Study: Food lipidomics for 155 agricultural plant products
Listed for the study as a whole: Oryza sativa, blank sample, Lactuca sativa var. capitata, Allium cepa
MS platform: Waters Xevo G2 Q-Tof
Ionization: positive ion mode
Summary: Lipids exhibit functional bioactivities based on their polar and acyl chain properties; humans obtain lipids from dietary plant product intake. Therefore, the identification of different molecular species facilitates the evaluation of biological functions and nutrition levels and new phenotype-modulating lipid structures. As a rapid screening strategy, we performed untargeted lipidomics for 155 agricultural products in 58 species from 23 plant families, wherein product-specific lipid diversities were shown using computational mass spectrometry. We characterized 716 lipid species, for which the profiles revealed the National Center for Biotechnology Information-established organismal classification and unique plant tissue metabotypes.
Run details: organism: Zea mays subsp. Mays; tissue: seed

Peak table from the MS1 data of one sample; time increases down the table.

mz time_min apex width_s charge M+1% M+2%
230.144 0.06 7.1e2 2 - - -
185.119 0.07 9.1e2 3 - - -
234.131 0.07 8.7e2 2 - - -
193.140 0.07 6.5e2 2 - - -
203.093 0.07 6.1e2 1 - - -
182.981 0.07 5.6e2 2 - - -
179.106 0.08 9.3e2 3 - - -
211.101 0.08 8.1e2 2 - - -
271.155 0.08 6.4e2 2 - - -
225.152 0.08 6.4e2 2 - - -
318.199 0.08 5.9e2 2 - - -
228.192 0.08 1.3e3 3 - - -
129.099 0.08 1.2e3 2 - - -
245.134 0.08 1.1e3 4 - - -
205.089 0.08 9.0e2 3 - - -
207.156 0.08 7.5e2 2 - - -
199.096 0.08 6.6e2 3 - - -
213.149 0.09 1.2e3 5 - - -
228.202 0.09 8.7e2 3 - - -
327.184 0.09 7.3e2 2 - - -
193.120 0.09 6.0e2 3 - - -
197.121 0.09 5.9e2 2 - - -
151.113 0.09 5.8e2 2 - - -
231.120 0.10 5.5e2 2 - - -
229.143 0.10 1.4e3 15 - - -
187.097 0.10 7.7e2 3 - - -
139.079 0.11 1.0e3 3 - - -
251.128 0.11 8.0e2 3 - - -
253.148 0.11 8.0e2 2 - - -
151.097 0.11 6.3e2 5 - - -
276.148 0.11 5.6e2 3 - - -
256.151 0.11 6.6e2 2 - - -
227.205 0.11 6.1e2 5 - - -
269.136 0.11 1.1e3 2 - - -
195.141 0.11 5.6e2 5 - - -
153.053 0.11 5.6e2 2 - - -
155.074 0.11 5.5e2 4 - - -
195.122 0.12 1.3e3 3 - - -
267.154 0.12 8.9e2 6 - - -
269.242 0.12 8.0e2 2 - - -
139.075 0.12 1.2e3 3 - - -
237.148 0.12 1.0e3 2 - - -
171.102 0.12 8.2e2 5 - - -
280.164 0.12 5.7e2 4 - - -
228.197 0.13 1.4e3 9 - - -
255.159 0.13 1.2e3 5 - - -
274.165 0.13 1.2e3 3 - - -
245.139 0.13 7.8e2 2 - - -
257.136 0.13 6.9e2 3 - - -
211.096 0.13 1.7e3 2 - - -
288.182 0.13 7.6e2 3 - - -
215.124 0.13 7.0e2 2 - - -
243.122 0.14 1.0e3 2 - - -
218.138 0.14 7.3e2 3 - - -
241.137 0.14 5.9e2 4 - - -
237.142 0.14 5.9e2 2 - - -
239.126 0.14 9.9e2 4 - - -
318.186 0.14 9.0e2 3 - - -
179.106 0.14 8.2e2 4 - - -
251.132 0.14 6.1e2 2 - - -
271.191 0.14 6.1e2 9 - - -
134.117 0.14 9.9e2 1 - - -
169.119 0.14 8.9e2 2 - - -
269.177 0.14 7.2e2 5 - - -
195.104 0.14 7.0e2 1 - - -
197.154 0.14 6.3e2 4 - - -
269.138 0.15 8.6e2 13 - - -
129.103 0.15 7.3e2 3 - - -
237.150 0.15 8.5e2 2 - - -
267.123 0.15 6.9e2 3 - - -
119.085 0.15 6.4e2 2 - - -
170.129 0.16 1.6e3 7 - - -
185.079 0.16 6.0e2 3 - - -
269.142 0.17 8.0e2 2 - - -
127.075 0.17 6.1e2 2 - - -
129.099 0.17 6.0e2 3 - - -
253.173 0.17 5.5e2 3 - - -
195.138 0.17 8.9e2 3 - - -
253.145 0.17 8.3e2 3 - - -
304.181 0.17 5.5e2 7 - - -
199.100 0.17 8.0e2 3 - - -
255.121 0.17 7.2e2 3 - - -
255.163 0.18 1.2e3 2 - - -
260.151 0.18 1.1e3 2 - - -
187.093 0.18 6.8e2 2 - - -
225.194 0.18 5.5e2 2 - - -
188.960 0.19 1.5e3 5 - - -
262.167 0.19 1.3e3 6 - - -
187.097 0.19 9.1e2 18 - - -
271.158 0.19 7.5e2 3 - - -
215.128 0.19 6.0e2 3 - - -
197.120 0.20 1.7e3 6 - - -
251.185 0.20 1.1e3 13 - - -
239.131 0.20 9.6e2 3 - - -
318.192 0.20 9.6e2 5 - - -
267.163 0.20 7.7e2 10 - - -
272.148 0.20 6.3e2 6 - - -
255.195 0.20 5.6e2 4 - - -
255.157 0.20 1.2e3 8 - - -
253.139 0.20 1.0e3 10 - - -
225.148 0.20 7.8e2 16 - - -
139.050 0.21 1.3e3 10 - - -
241.144 0.21 8.4e2 12 - - -
223.136 0.22 8.0e2 11 - - -
218.140 0.22 6.7e2 2 - - -
211.096 0.24 8.4e2 9 - - -
309.160 0.24 6.5e2 8 - - -
339.126 0.26 1.9e3 7 - - -
195.124 0.26 1.9e3 6 - - -
603.253 0.26 1.4e3 9 - - -
225.113 0.26 1.4e3 11 - - -
173.081 0.26 1.2e3 7 - - -
269.249 0.26 1.2e3 9 - - -
182.191 0.26 1.0e3 7 - - -
181.123 0.26 7.9e2 18 - - -
227.199 0.26 7.0e2 12 - - -
199.060 0.29 1.6e3 5 - - -
132.103 0.29 1.6e3 7 - - -
193.144 0.29 1.5e3 7 - - -
159.064 0.29 1.5e3 8 - - -
135.102 0.29 1.4e3 7 - - -
185.082 0.29 8.4e2 12 - - -
211.099 0.29 8.3e2 12 - - -
182.187 0.29 7.5e2 10 - - -
181.092 0.29 6.7e2 10 - - -
557.158 0.29 5.5e2 8 - - -
185.122 0.33 1.5e3 7 - - -
171.148 0.33 1.3e3 15 - - -
169.120 0.33 8.0e2 10 - - -
779.301 0.33 6.3e2 8 - - -
119.090 0.35 1.3e3 12 - - -
482.194 0.36 1.8e3 8 - - -
163.134 0.36 1.4e3 4 - - -
883.301 0.36 1.2e3 6 - - -
197.116 0.36 1.1e3 18 - - -
213.115 0.36 1.1e3 13 - - -
195.102 0.36 9.8e2 13 - - -
227.165 0.36 8.2e2 9 - - -
496.182 0.36 8.1e2 7 - - -
153.089 0.36 7.8e2 14 - - -
389.289 0.36 7.6e2 3 - - -
179.110 0.36 7.0e2 8 - - -
269.247 0.37 8.9e2 6 - - -
503.115 0.37 8.0e2 4 - - -
288.180 0.37 7.5e2 11 - - -
193.087 0.37 7.2e2 7 - - -
169.124 0.39 9.1e2 11 - - -
220.121 0.39 6.9e2 3 - - -
103.956 0.39 6.1e2 5 - - -
214.180 0.39 7.7e2 4 - - -
225.116 0.39 7.6e2 4 - - -
244.193 0.39 7.4e2 5 - - -
253.180 0.39 6.3e2 10 - - -
218.137 0.39 5.7e2 9 - - -
465.164 0.40 1.5e3 4 - - -
255.126 0.40 9.9e2 2 - - -
487.152 0.40 8.0e2 4 - - -
214.151 0.40 7.6e2 2 - - -
251.162 0.40 7.5e2 13 - - -
129.099 0.40 7.0e2 5 - - -
239.168 0.40 6.9e2 3 - - -
239.131 0.40 1.5e3 5 - - -
349.277 0.40 1.4e3 3 - - -
205.088 0.40 1.2e3 21 - - -
226.182 0.40 1.1e3 5 - - -
227.199 0.40 1.0e3 3 - - -
244.154 0.40 9.7e2 4 - - -
313.236 0.40 8.3e2 2 - - -
395.201 0.40 8.0e2 2 - - -
271.157 0.40 7.3e2 2 - - -
293.173 0.40 6.0e2 2 - - -
123.116 0.40 5.9e2 2 - - -
185.118 0.41 1.1e3 4 - - -
354.238 0.41 8.4e2 2 - - -
391.279 0.41 7.2e2 3 - - -
151.112 0.41 7.1e2 6 - - -
228.132 0.41 6.7e2 3 - - -
255.196 0.41 1.3e3 6 - - -
369.204 0.41 1.2e3 5 - - -
269.174 0.41 1.1e3 2 - - -
139.052 0.41 9.1e2 2 - - -
163.076 0.41 7.6e2 2 - - -
241.148 0.41 7.5e2 3 - - -
258.130 0.41 6.7e2 2 - - -
225.147 0.41 1.2e3 1 - - -
169.115 0.41 1.0e3 1 - - -
196.142 0.41 8.4e2 4 - - -
211.096 0.41 8.1e2 5 - - -
243.127 0.41 7.6e2 6 - - -
302.189 0.41 7.3e2 2 - - -
290.162 0.41 6.7e2 2 - - -
155.069 0.41 5.6e2 5 - - -
227.167 0.41 5.6e2 2 - - -
297.239 0.41 5.5e2 5 - - -
225.113 0.42 9.3e2 2 - - -
241.141 0.42 8.5e2 3 - - -
239.161 0.42 6.1e2 5 - - -
276.144 0.42 7.9e2 3 - - -
362.292 0.42 6.7e2 3 - - -
269.136 0.43 1.0e3 11 - - -
